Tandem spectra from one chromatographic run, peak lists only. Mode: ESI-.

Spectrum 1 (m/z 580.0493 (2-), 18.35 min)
strong (>30%): 214.9271 580.0480
medium (5-30%): 60.9594 71.5462 89.7296 118.7438 214.9529 221.8070 249.4729

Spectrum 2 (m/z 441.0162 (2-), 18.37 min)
strong (>30%): 441.0164
medium (5-30%): 215.6672 215.6988
weak (<5%): 53.1474 57.2067 90.1151 97.1763 110.0687 129.9921 211.6059 215.6366 247.1905 283.6757 466.5276

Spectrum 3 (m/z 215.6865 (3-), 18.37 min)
strong (>30%): 125.8722 157.8626
medium (5-30%): 54.4434 54.6161 57.5063 61.0082 61.0110 69.6116 71.2117 81.6356 87.7090 88.5551 208.6764 486.3030

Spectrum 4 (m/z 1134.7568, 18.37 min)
strong (>30%): 78.9231 211.9151 269.1772 440.2881 599.5809

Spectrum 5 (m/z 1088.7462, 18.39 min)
strong (>30%): 143.1182 155.0819 186.1248 197.1290 256.2012 302.1819 705.1681 1088.7426
medium (5-30%): 102.0085 176.8516 204.0567 837.7501

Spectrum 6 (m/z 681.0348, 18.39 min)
strong (>30%): 61.0045 64.9451 66.0352 271.1882 302.2544 369.4531 681.0375

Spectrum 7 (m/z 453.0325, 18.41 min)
strong (>30%): 213.0139 453.0350
medium (5-30%): 52.9430 61.0055 61.0085 64.0089 143.0105

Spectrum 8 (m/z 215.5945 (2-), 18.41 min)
strong (>30%): 125.8720 157.8625 218.9228
medium (5-30%): 56.8808 60.6536 120.3214 122.8933 166.9919 190.8407 194.9873

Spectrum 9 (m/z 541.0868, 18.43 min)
strong (>30%): 213.0144 217.1616 497.0968
medium (5-30%): 120.1299

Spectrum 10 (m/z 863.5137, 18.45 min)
strong (>30%): 61.0029 61.0059 213.0139 562.5666

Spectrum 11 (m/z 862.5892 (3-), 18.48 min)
strong (>30%): 434.0283 2235.4741

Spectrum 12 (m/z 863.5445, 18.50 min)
strong (>30%): 61.0099 136.9126 147.1386 213.0137 302.1870 440.4777 706.3439

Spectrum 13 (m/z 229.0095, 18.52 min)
strong (>30%): 229.0094

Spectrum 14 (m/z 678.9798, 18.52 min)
strong (>30%): 166.9920
medium (5-30%): 91.9574 434.0852 499.1792

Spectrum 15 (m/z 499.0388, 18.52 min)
strong (>30%): 213.0145 453.0342
medium (5-30%): 112.0358 141.8206 410.9143

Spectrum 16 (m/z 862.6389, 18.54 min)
strong (>30%): 60.9633 214.9328 214.9589
medium (5-30%): 60.9604 70.9242 115.9533 153.1093 178.9186 302.1884 319.3443 397.0614 433.3864 764.7358

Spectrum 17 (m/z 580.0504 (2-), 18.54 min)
strong (>30%): 580.0498
medium (5-30%): 61.0090 95.7231 146.9734 235.8721 367.0326 509.9470 511.4466

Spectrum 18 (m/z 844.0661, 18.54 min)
strong (>30%): 61.0106 64.9209 85.8881 100.8531 317.1318 497.0894 621.7355 737.8496

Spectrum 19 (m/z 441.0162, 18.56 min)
strong (>30%): 441.0159
medium (5-30%): 133.8600 221.2265 249.1770 298.1846 302.1795

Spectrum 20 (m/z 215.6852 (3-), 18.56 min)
strong (>30%): 125.8723 157.8625 194.9871
medium (5-30%): 55.6159 56.8724 59.0014 60.6542 84.8762 122.8938 165.3786 218.9259 388.7576 394.2971 430.3151

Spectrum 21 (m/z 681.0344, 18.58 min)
strong (>30%): 54.2134 60.7093 109.2592 129.7306 217.4325 217.4565 309.5755 522.5509 681.0294

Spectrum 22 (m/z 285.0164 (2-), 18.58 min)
strong (>30%): 257.0206
medium (5-30%): 55.6636 60.7062 84.4643 86.4094 90.2497 132.3997 158.6477 162.7720 216.9884 217.4272 262.6357 264.9884

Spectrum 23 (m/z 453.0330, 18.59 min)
strong (>30%): 213.0148 453.0330
medium (5-30%): 61.0070 62.8846 71.9462 143.0101 383.3448

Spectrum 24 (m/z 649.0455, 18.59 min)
strong (>30%): 649.0449
medium (5-30%): 52.0765 58.0286 61.0020 61.0051 79.0397 351.7842 435.0197

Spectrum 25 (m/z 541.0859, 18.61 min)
strong (>30%): 213.0146 215.0788 215.1075 497.0958
medium (5-30%): 57.9807 60.9224 97.1187

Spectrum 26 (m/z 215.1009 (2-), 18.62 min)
strong (>30%): 60.6535 122.8931 125.8727 157.8626 166.9927 186.8963 194.9865 218.9408
medium (5-30%): 57.3041 75.7682 97.7135 123.4540 128.9947 201.1272

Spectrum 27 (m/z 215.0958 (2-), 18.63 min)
strong (>30%): 60.7114 122.8932 125.8724 157.8619 166.9925 186.8967 194.9867 195.0066 217.3428
medium (5-30%): 58.7383 60.0948 71.2726 72.4799 111.3155

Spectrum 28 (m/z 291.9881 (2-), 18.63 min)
strong (>30%): 228.0249 291.9873
medium (5-30%): 217.3298 228.0008
weak (<5%): 52.5074 59.1535 60.7121 67.2960 79.9616 127.5815 145.4228 183.2875 220.0483

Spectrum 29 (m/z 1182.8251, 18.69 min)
strong (>30%): 509.2684 1182.8141
medium (5-30%): 153.9838 197.1309 247.8277 703.3918

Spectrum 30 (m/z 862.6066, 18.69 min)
strong (>30%): 61.0042 111.9225 213.0150 349.1504

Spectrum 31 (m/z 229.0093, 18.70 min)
strong (>30%): 229.0094

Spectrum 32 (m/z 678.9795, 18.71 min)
strong (>30%): 61.0030 166.9924 314.9885
medium (5-30%): 53.9409 234.0333 495.3539 602.8143

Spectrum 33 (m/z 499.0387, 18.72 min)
strong (>30%): 213.0134 214.9588 453.0341
medium (5-30%): 60.9596 60.9627 97.0438 180.1733 214.9338 292.7640 306.1659 328.8246

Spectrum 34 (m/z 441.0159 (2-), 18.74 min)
strong (>30%): 441.0158
medium (5-30%): 57.3043 60.8317 131.5218 192.1617 215.6555 215.6840
weak (<5%): 55.3816 90.0392 164.1066

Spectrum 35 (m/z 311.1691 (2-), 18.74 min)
strong (>30%): 311.1692
medium (5-30%): 183.0116 218.9236
weak (<5%): 60.6558 70.9264 136.9093 174.9560 179.0889 195.6442 211.4256 285.4491 290.9866 317.2057

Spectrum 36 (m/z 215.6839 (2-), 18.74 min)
strong (>30%): 122.8939 125.8723 157.8626
medium (5-30%): 61.0061 62.2568 70.4923 78.9393 94.3354 148.3371 153.0115 159.9029 186.8982 194.9876 237.4957

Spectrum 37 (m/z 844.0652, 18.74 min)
strong (>30%): 61.0043 86.0027 96.9212 258.9907 402.0547 462.6519 703.3143 822.1386

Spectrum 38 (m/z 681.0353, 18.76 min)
strong (>30%): 61.0034 61.0067 146.8471 219.8446 241.1126 625.9353

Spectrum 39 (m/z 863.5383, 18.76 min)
strong (>30%): 61.0038 61.0069 213.0150 281.7934 685.0607 803.0825

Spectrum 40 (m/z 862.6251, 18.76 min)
strong (>30%): 61.0023 66.0203 77.8713 87.9927 386.3897 499.0200 598.4870 682.6953

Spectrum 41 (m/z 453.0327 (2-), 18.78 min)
strong (>30%): 213.0138 453.0331
medium (5-30%): 60.8423 61.5930 102.4456 104.7122 143.0110 147.9016 154.8292 215.5785 215.6076 220.7350 224.6677 239.0119

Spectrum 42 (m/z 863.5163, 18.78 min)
strong (>30%): 213.0140 218.9273 218.9487 389.6640 457.0298 655.8714

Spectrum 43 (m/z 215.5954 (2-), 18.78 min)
strong (>30%): 125.8723
medium (5-30%): 53.6744 61.0041 61.0071 63.3304 83.7232 88.5184 120.3856 122.8933 157.8628 176.4867 186.8971 194.9877 195.0071

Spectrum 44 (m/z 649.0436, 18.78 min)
strong (>30%): 649.0471
medium (5-30%): 61.0017 61.0048 76.9970 222.7944 246.8007 302.2412 435.0240 436.8463

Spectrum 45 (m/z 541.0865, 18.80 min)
strong (>30%): 213.0138 497.0941
medium (5-30%): 117.8675 130.8983 150.0520 217.1549 272.2043 364.4404

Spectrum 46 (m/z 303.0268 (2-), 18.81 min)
strong (>30%): 257.0213
medium (5-30%): 52.8393 60.6555 82.9943 83.0788 115.3557 218.9606 282.9781 309.1243

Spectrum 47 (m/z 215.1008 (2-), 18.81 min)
strong (>30%): 122.8922 125.8724 157.8627 186.8977 194.9875 218.9270 218.9496
medium (5-30%): 60.6524 66.3048 107.9786 128.9934 145.6342 166.9918 181.5897

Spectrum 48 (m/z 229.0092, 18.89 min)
strong (>30%): 229.0091

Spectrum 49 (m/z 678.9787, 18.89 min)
strong (>30%): 166.9919 217.2971 217.3217
medium (5-30%): 60.7138 106.7968 129.4340 155.0536 267.4975 392.9643

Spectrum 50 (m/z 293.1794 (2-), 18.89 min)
strong (>30%): 96.9589 293.1791
medium (5-30%): 217.3020 229.0264
weak (<5%): 56.9817 60.7122 72.5536 132.5450 193.1589 199.8121 209.1045 242.2505 272.9926 283.4577

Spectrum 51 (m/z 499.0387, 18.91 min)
strong (>30%): 61.0043 61.0074 302.2416 453.0321
medium (5-30%): 55.0045 60.8929 243.1347

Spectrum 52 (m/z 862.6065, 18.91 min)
strong (>30%): 61.0019 61.0050 97.0611 182.0681 213.0136 391.9774 413.3946 534.9032

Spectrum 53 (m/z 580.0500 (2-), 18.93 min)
strong (>30%): 214.9309 580.0507
medium (5-30%): 60.9572 60.9606 97.5988 123.6506 134.8562 204.9619 214.4716 338.9904 367.0354 503.6866

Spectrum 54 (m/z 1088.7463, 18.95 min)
strong (>30%): 143.1180 144.1019 186.1243 197.1290 248.1997 256.2035 318.0172 346.7579 356.1066 363.9596 606.3621 974.9978 1088.7363

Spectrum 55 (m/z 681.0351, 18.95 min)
strong (>30%): 61.0039 122.9591 248.8111 452.0387 681.0441

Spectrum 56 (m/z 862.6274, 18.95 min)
strong (>30%): 213.0146 217.0443
medium (5-30%): 69.9653 241.2330 302.2293 574.9144 788.7389

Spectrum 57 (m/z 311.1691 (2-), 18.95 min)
strong (>30%): 311.1690
medium (5-30%): 61.0069 183.0111 290.9878
weak (<5%): 52.1835 60.8798 102.0119 136.9090 162.5201 166.8338 174.9557

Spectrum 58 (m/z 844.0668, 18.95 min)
strong (>30%): 61.0021 61.0052 138.0323 620.4995 757.1411

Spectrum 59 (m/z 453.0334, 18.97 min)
strong (>30%): 143.0105 213.0140 453.0329
medium (5-30%): 61.0060 70.0016 77.9444 85.0603 239.0118

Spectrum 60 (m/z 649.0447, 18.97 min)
strong (>30%): 435.0214 649.0417
medium (5-30%): 61.0048 94.0164 173.0150 292.2641 525.3883 613.1214

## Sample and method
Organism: Mus musculus
Mass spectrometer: Thermo Q Exactive HF-X Orbitrap
Strain: C57BL/6J
Genotype: wild type
Extract: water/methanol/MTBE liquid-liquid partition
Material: liver
Method: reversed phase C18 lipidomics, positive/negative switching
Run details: experimental factor(s): p53 +/+
Title: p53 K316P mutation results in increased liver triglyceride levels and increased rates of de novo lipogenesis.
